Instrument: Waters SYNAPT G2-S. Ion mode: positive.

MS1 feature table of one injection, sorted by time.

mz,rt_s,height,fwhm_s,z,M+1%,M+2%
661.522,1286,6.0e2,7,1,65,-
458.468,1286,9.5e2,3,-,-,-
297.045,1286,8.2e2,13,-,-,-
284.295,1286,6.9e2,7,-,-,-
692.596,1286,6.5e2,6,-,-,-
640.586,1286,6.4e2,9,-,-,-
657.581,1288,8.5e2,15,-,-,-
814.683,1291,1.2e3,6,-,-,-
284.295,1291,6.6e2,10,-,-,-
384.333,1292,8.2e2,4,-,-,-
442.301,1292,7.6e2,7,-,-,-
469.316,1292,6.0e2,4,-,-,-
612.173,1292,8.0e2,8,-,-,-
283.263,1292,6.2e2,13,-,-,-
692.587,1293,9.1e2,9,-,-,-
300.288,1293,6.0e2,20,-,-,-
533.531,1294,6.6e2,3,-,-,-
604.599,1294,7.7e2,5,-,-,-
480.519,1294,7.1e2,17,-,-,-
537.164,1294,6.6e2,22,-,-,-
279.093,1294,7.7e2,4,-,-,-
531.506,1294,7.6e2,4,-,-,-
227.201,1296,8.5e2,17,-,-,-
833.235,1296,1.1e3,17,-,-,-
198.940,1296,7.1e2,8,-,-,-
815.679,1296,6.6e2,4,-,-,-
801.666,1296,6.0e2,5,-,-,-
487.483,1297,8.2e2,7,-,-,-
701.553,1297,9.2e2,4,1,55,-
803.626,1297,6.8e2,3,1,36,-
677.510,1297,6.7e2,3,-,-,-
442.297,1298,1.0e3,12,-,-,-
355.071,1299,8.2e2,17,-,-,-
802.673,1299,9.9e2,3,-,-,-
371.326,1299,6.6e2,37,-,-,-
241.238,1299,8.7e2,2,-,-,-
527.480,1299,8.5e2,8,-,-,-
515.514,1299,6.0e2,12,-,-,-
464.359,1301,6.6e2,16,-,-,-
708.612,1301,5.9e2,12,-,-,-
413.264,1301,1.2e3,11,-,-,-
833.241,1301,8.1e2,2,-,-,-
645.542,1301,7.0e2,4,-,-,-
507.511,1301,6.5e2,11,-,-,-
458.470,1301,9.9e2,12,-,-,-
673.541,1301,6.9e2,2,-,-,-
561.556,1301,6.8e2,3,-,-,-
277.213,1302,6.8e2,5,-,-,-
296.294,1302,6.0e2,15,-,-,-
501.461,1302,8.7e2,17,-,-,-
579.532,1302,6.6e2,10,-,-,-
338.341,1305,7.3e2,9,-,-,-
286.310,1306,8.5e2,12,-,-,-
661.534,1306,9.2e2,1,-,-,-
832.244,1306,1.0e3,3,-,-,-
480.521,1306,7.9e2,5,-,-,-
367.340,1306,6.8e2,1,-,-,-
834.228,1307,7.4e2,7,-,-,-
481.822,1309,6.6e2,7,-,-,-
240.269,1309,7.1e2,38,-,-,-
644.454,1309,6.3e2,14,1,44,-
687.561,1309,6.3e2,10,-,-,-
241.238,1310,8.2e2,3,-,-,-
464.354,1310,6.8e2,4,-,-,-
788.674,1310,6.4e2,4,-,-,-
761.581,1310,6.1e2,19,-,-,-
682.596,1310,7.8e2,18,-,-,-
645.539,1310,7.1e2,4,-,-,-
657.586,1311,9.1e2,2,-,-,-
237.079,1312,5.9e2,31,-,-,-
814.684,1312,9.1e2,9,-,-,-
701.550,1312,1.0e3,7,-,-,-
198.990,1312,6.8e2,7,-,-,-
816.691,1312,9.2e2,4,-,-,-
533.526,1312,8.3e2,21,-,-,-
286.313,1312,6.7e2,2,-,-,-
788.673,1314,7.0e2,3,1,57,-
480.485,1314,7.5e2,31,-,-,-
507.548,1315,6.8e2,20,-,-,-
833.237,1316,9.1e2,8,-,-,-
611.191,1316,8.5e2,7,-,-,-
294.214,1316,6.4e2,31,-,-,-
695.535,1316,1.0e3,27,-,-,-
712.512,1317,1.0e3,38,1,39,-
832.235,1317,1.2e3,24,-,-,-
703.543,1317,6.4e2,7,-,-,-
661.532,1317,6.4e2,17,-,-,-
241.235,1317,1.2e3,13,-,-,-
802.677,1319,8.1e2,10,-,-,-
657.578,1319,6.0e2,10,-,-,-
355.069,1320,8.9e2,14,-,-,-
493.495,1320,7.8e2,5,-,-,-
786.601,1320,6.4e2,7,-,-,-
275.168,1321,6.2e2,5,-,-,-
420.317,1321,7.1e2,6,-,-,-
833.243,1322,6.7e2,7,-,-,-
630.614,1323,7.1e2,30,-,-,-
695.532,1324,9.3e2,8,-,-,-
493.492,1324,6.3e2,4,-,-,-
384.333,1324,7.8e2,4,-,-,-
399.249,1324,6.9e2,5,-,-,-
198.940,1324,7.0e2,16,-,-,-
237.078,1324,6.0e2,13,-,-,-
802.683,1324,9.2e2,3,-,-,-
834.240,1325,7.9e2,6,-,-,-
692.588,1326,8.9e2,16,-,-,-
833.234,1327,1.2e3,7,-,-,-
814.685,1327,1.0e3,19,-,-,-
788.670,1327,1.0e3,2,-,-,-
701.553,1327,6.5e2,6,-,-,-
816.690,1328,7.8e2,5,-,-,-
399.246,1328,6.2e2,2,-,-,-
645.541,1329,8.3e2,8,-,-,-
171.138,1329,7.2e2,8,-,-,-
682.590,1329,6.6e2,6,1,56,-
227.201,1329,1.1e3,8,-,-,-
786.605,1329,6.7e2,4,-,-,-
329.315,1331,6.9e2,17,-,-,-
711.521,1332,7.1e2,5,-,-,-
217.105,1332,9.3e2,7,-,-,-
501.498,1332,6.3e2,11,-,-,-
577.517,1332,6.0e2,30,-,-,-
413.265,1335,1.0e3,9,-,-,-
814.690,1335,8.1e2,4,-,-,-
302.288,1335,5.9e2,1,-,-,-
673.554,1335,7.7e2,11,-,-,-
361.369,1335,7.0e2,5,-,-,-
682.597,1335,6.6e2,33,-,-,-
661.523,1335,6.5e2,9,-,-,-
293.173,1335,5.9e2,9,-,-,-
420.317,1336,8.7e2,10,-,-,-
241.237,1336,7.7e2,5,-,-,-
536.169,1336,7.0e2,4,-,-,-
255.232,1336,6.3e2,15,-,-,-
600.429,1336,5.9e2,13,-,-,-
787.676,1337,9.0e2,5,-,-,-
134.118,1337,7.3e2,9,-,-,-
164.043,1337,6.1e2,6,-,-,-
464.357,1339,7.6e2,49,-,-,-
537.165,1339,7.0e2,14,-,-,-
294.212,1339,6.1e2,18,-,-,-
656.570,1339,7.7e2,6,-,-,-
695.531,1339,1.0e3,9,-,-,-
535.540,1339,6.8e2,8,-,-,-
816.692,1340,1.0e3,3,-,-,-
533.522,1340,8.0e2,3,-,-,-
692.591,1340,7.6e2,10,-,-,-
712.514,1341,9.6e2,12,-,-,-
834.243,1342,7.3e2,4,-,-,-
283.262,1342,7.8e2,5,-,-,-
533.526,1342,6.6e2,29,-,-,-
801.689,1343,1.1e3,4,-,-,-
466.505,1343,9.4e2,3,-,-,-
613.180,1343,6.3e2,5,-,-,-
127.149,1345,6.8e2,15,-,-,-
459.272,1345,7.3e2,12,-,-,-
296.294,1345,6.2e2,15,-,-,-
536.158,1345,7.5e2,4,-,-,-
507.550,1345,8.1e2,8,-,-,-
682.591,1345,6.9e2,6,-,-,-
760.581,1345,6.5e2,20,-,-,-
493.533,1347,1.2e3,12,-,-,-
384.332,1347,7.8e2,14,-,-,-
450.791,1347,6.6e2,22,-,-,-
701.552,1347,1.0e3,8,-,-,-
443.302,1347,6.9e2,27,-,-,-
85.102,1347,1.3e3,29,-,-,-
275.164,1347,1.2e3,14,-,-,-
493.529,1347,8.3e2,12,-,-,-
464.352,1347,6.9e2,2,-,-,-
832.248,1347,6.9e2,5,-,-,-
335.124,1347,6.0e2,15,-,-,-
813.699,1347,7.4e2,5,-,-,-
493.500,1347,6.5e2,6,-,-,-
687.571,1347,6.0e2,8,-,-,-
71.086,1349,1.0e3,36,-,-,-
692.585,1350,9.3e2,12,1,43,-
531.509,1350,9.1e2,10,-,-,-
84.960,1351,1.1e3,79,-,-,-
787.655,1352,1.1e3,9,-,-,-
480.483,1352,9.5e2,26,-,-,-
802.683,1352,8.4e2,15,-,-,-
455.312,1352,7.9e2,15,-,-,-
506.501,1352,6.6e2,17,-,-,-
630.613,1352,6.2e2,11,-,-,-
712.520,1353,6.7e2,3,-,-,-
480.525,1353,6.3e2,9,-,-,-
536.160,1354,8.5e2,13,-,-,-
695.533,1354,9.5e2,4,-,-,-
661.540,1354,7.8e2,14,-,-,-
813.667,1354,6.5e2,10,-,-,-
297.046,1355,7.7e2,5,-,-,-
661.527,1355,7.7e2,12,-,-,-
370.357,1355,1.2e3,6,-,-,-
537.167,1355,6.5e2,3,-,-,-
535.543,1355,6.2e2,13,-,-,-
687.558,1357,7.1e2,6,1,30,-
788.668,1357,7.9e2,11,-,-,-
673.559,1357,6.3e2,3,-,-,-
656.588,1357,1.0e3,3,-,-,-
